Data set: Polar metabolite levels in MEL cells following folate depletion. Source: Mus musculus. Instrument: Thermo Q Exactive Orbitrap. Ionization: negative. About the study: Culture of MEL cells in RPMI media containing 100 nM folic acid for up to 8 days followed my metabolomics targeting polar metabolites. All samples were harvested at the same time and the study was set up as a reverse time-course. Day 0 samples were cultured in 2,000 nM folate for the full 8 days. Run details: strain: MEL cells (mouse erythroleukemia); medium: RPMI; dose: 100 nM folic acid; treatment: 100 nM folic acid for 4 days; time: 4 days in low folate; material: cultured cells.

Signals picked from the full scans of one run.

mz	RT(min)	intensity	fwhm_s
95.980	7.75	3.7e5	41
204.088	7.75	3.4e5	16
129.014	7.75	8.7e4	9
121.041	7.75	4.8e4	53
168.051	7.75	4.1e4	39
135.045	7.75	3.9e4	39
189.077	7.75	2.9e4	9
186.078	7.75	2.8e4	9
76.970	7.79	3.8e5	83
297.047	7.79	1.2e5	16
367.053	7.79	6.1e4	57
174.041	7.79	4.9e4	21
157.051	7.79	4.8e4	37
109.041	7.79	4.4e4	60
140.979	7.79	4.3e4	48
185.083	7.79	4.2e4	11
112.999	7.79	3.7e4	16
123.057	7.79	3.6e4	21
187.062	7.79	3.4e4	37
419.162	7.79	3.2e4	11
149.046	7.83	3.5e5	16
131.035	7.83	1.9e5	30
305.033	7.83	7.8e4	16
125.900	7.83	7.5e4	14
72.970	7.83	6.4e4	69
341.074	7.83	5.6e4	14
127.898	7.83	4.9e4	28
433.196	7.83	4.3e4	16
143.035	7.83	3.7e4	14
147.067	7.83	3.6e4	12
242.177	7.83	3.1e4	23
163.113	7.83	3.0e4	12
242.104	7.83	2.7e4	9
129.015	7.86	8.8e4	12
140.036	7.86	4.0e4	39
191.091	7.86	2.7e4	28
172.971	7.90	9.4e4	71
174.017	7.90	7.5e4	53
215.013	7.90	6.8e4	14
259.131	7.90	5.9e4	25
222.045	7.90	5.5e4	18
419.070	7.90	4.5e4	9
80.012	7.90	4.3e4	30
126.020	7.90	3.6e4	28
220.179	7.90	3.5e4	12
166.044	7.90	3.4e4	18
175.073	7.90	3.0e4	9
219.015	7.90	2.9e4	16
384.052	7.94	4.5e5	76
344.037	7.94	1.5e5	16
414.542	7.94	1.3e5	16
300.040	7.94	1.2e5	62
381.544	7.94	1.2e5	14
336.328	7.94	1.1e5	74
170.997	7.94	9.1e4	62
245.044	7.94	8.0e4	14
315.024	7.94	3.6e4	9
402.549	7.94	3.5e4	12
213.187	7.94	3.2e4	16
279.234	7.94	3.2e4	9
89.794	7.94	3.2e4	12
457.176	7.94	2.7e4	9
321.047	7.98	3.0e5	71
96.978	7.98	2.6e5	16
425.059	7.98	2.5e5	16
248.701	7.98	1.7e5	14
94.993	7.98	1.2e5	76
259.005	7.98	9.3e4	12
129.024	7.98	9.1e4	35
830.101	7.98	8.8e4	16
191.029	7.98	8.3e4	21
129.015	7.98	7.7e4	18
371.976	7.98	6.3e4	53
423.042	7.98	5.8e4	18
393.536	7.98	5.8e4	18
131.072	7.98	5.3e4	71
189.041	7.98	4.2e4	19
179.057	7.98	4.0e4	25
323.063	7.98	3.9e4	16
219.035	7.98	3.9e4	28
227.079	7.98	3.7e4	9
386.036	7.98	3.6e4	9
389.054	7.98	3.3e4	35
185.083	7.98	3.3e4	16
369.100	7.98	3.3e4	9
114.952	7.98	3.2e4	35
389.987	7.98	3.2e4	16
199.098	7.98	2.9e4	12
118.958	7.98	2.4e4	16
105.936	8.02	8.4e4	67
127.040	8.02	7.8e4	21
364.120	8.02	5.8e4	12
378.136	8.02	5.3e4	12
348.089	8.02	5.2e4	12
159.067	8.02	4.6e4	25
191.013	8.02	4.5e4	9
267.234	8.02	3.8e4	19
212.990	8.02	3.8e4	9
168.955	8.02	3.4e4	25
166.997	8.02	3.2e4	16
160.062	8.02	2.8e4	25
118.051	8.02	2.4e4	9
264.055	8.06	2.6e5	14
383.116	8.06	2.1e5	12
122.968	8.06	2.1e5	53
130.051	8.06	1.6e5	21
262.094	8.06	1.4e5	16
382.064	8.06	1.3e5	64
399.101	8.06	1.1e5	21
125.901	8.06	9.4e4	9
191.011	8.06	9.1e4	25
100.041	8.06	8.4e4	62
220.065	8.06	5.0e4	12
379.070	8.06	4.7e4	12
340.205	8.06	4.0e4	37
503.197	8.06	3.2e4	55
407.064	8.06	2.7e4	12
190.949	8.06	2.4e4	23
172.958	8.10	4.4e5	76
111.020	8.10	2.0e5	9
250.094	8.10	1.2e5	14
212.018	8.10	9.6e4	74
232.925	8.10	8.7e4	53
380.049	8.10	8.1e4	60
154.948	8.10	6.4e4	58
151.997	8.10	4.8e4	30
253.093	8.10	3.8e4	12
137.987	8.10	3.7e4	30
162.013	8.10	3.5e4	28
206.026	8.10	2.7e4	12
152.981	8.13	2.3e5	74
207.035	8.13	6.9e4	55
87.020	8.13	5.3e4	25
233.155	8.13	4.5e4	16
196.075	8.13	4.5e4	12
211.035	8.13	4.1e4	23
176.029	8.13	3.8e4	9
293.013	8.13	3.7e4	14
127.015	8.13	3.0e4	25
242.177	8.13	2.7e4	16
239.130	8.13	2.4e4	9
111.020	8.17	5.6e5	7
385.053	8.17	1.2e5	71
91.022	8.17	7.6e4	46
94.984	8.17	5.2e4	9
322.051	8.17	4.7e4	32
250.948	8.17	4.6e4	62
107.934	8.17	4.0e4	37
138.988	8.17	3.7e4	28
343.030	8.17	3.2e4	9
309.035	8.17	3.2e4	14
364.986	8.17	3.0e4	16
128.980	8.17	2.7e4	30
171.078	8.21	1.1e5	16
156.944	8.21	1.0e5	53
398.059	8.21	8.6e4	71
173.082	8.21	8.1e4	14
142.015	8.21	6.0e4	30
166.023	8.21	5.9e4	51
118.023	8.21	4.5e4	44
235.122	8.21	3.8e4	21
386.036	8.21	3.6e4	9
309.174	8.21	3.3e4	9
128.971	8.21	2.5e4	9
164.039	8.25	1.7e5	14
80.965	8.25	6.9e4	71
160.026	8.25	5.6e4	39
173.958	8.25	5.3e4	60
116.935	8.25	5.3e4	23
369.009	8.25	4.5e4	42
122.025	8.25	4.1e4	44
321.014	8.25	3.0e4	12
118.999	8.25	2.9e4	12
90.972	8.29	3.1e5	78
96.978	8.29	2.7e5	16
128.983	8.29	1.2e5	14
74.994	8.29	1.1e5	69
170.053	8.29	6.7e4	12
140.966	8.29	6.5e4	46
143.035	8.29	5.6e4	23
94.978	8.29	5.5e4	12
363.022	8.29	5.4e4	16
168.082	8.29	5.1e4	37
212.990	8.29	4.3e4	14
192.973	8.29	3.6e4	28
175.062	8.29	3.4e4	16
158.083	8.29	2.6e4	19
401.059	8.33	5.3e5	78
218.031	8.33	4.3e5	60
133.015	8.33	3.8e5	28
172.002	8.33	2.2e5	25
378.099	8.33	1.9e5	12
325.042	8.33	1.3e5	18
243.028	8.33	1.3e5	25
243.063	8.33	1.2e5	16
245.115	8.33	9.5e4	21
256.992	8.33	8.2e4	71
191.011	8.33	8.1e4	18
399.043	8.33	7.9e4	18
188.940	8.33	5.8e4	64
